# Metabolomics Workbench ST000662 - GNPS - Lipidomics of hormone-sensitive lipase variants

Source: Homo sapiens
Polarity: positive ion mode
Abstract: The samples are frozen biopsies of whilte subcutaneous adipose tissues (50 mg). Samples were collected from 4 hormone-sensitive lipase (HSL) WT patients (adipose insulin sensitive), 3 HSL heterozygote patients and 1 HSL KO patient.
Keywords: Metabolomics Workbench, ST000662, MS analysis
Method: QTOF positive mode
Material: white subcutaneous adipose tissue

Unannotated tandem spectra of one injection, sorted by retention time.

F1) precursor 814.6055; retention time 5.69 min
184.073:15 756.553:100 814.606:21

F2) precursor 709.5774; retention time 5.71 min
496.507:2 502.500:1 520.510:1 526.517:15 650.508:32 709.582:100

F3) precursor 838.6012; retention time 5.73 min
184.074:13 542.490:5 780.554:100 838.607:21

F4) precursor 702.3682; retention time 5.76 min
184.073:100 185.076:4 308.295:19 685.502:5 685.568:8 700.340:4

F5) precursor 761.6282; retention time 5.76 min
184.073:29 703.573:100 761.621:21

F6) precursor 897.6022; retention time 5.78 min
184.074:22 703.574:100 897.602:28

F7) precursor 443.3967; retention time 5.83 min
59.065:100 121.103:9 123.117:14 133.100:6 165.093:22 167.069:12 201.123:12 263.166:11 385.306:7 401.343:8 407.372:7 415.349:7 425.342:19 425.377:31 426.322:31 426.380:36 426.409:7 443.391:81

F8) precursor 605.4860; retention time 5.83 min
59.064:9 59.071:4 195.037:7 217.019:8 289.288:6 293.216:9 403.358:5 417.355:5 445.367:56 485.405:12 503.334:7 503.421:16 527.339:5 529.421:7 545.350:7 587.467:6 587.500:8 605.486:100

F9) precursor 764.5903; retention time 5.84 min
184.074:68 526.329:3 623.502:5 706.538:100

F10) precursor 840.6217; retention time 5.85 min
184.074:13 782.569:100 840.614:30

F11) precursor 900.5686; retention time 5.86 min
184.074:15 341.306:5 601.519:16 603.532:10 627.534:16 706.538:100 882.438:5 900.573:71

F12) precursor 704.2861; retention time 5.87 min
125.000:4 184.074:100 185.077:31 686.566:6 702.341:4
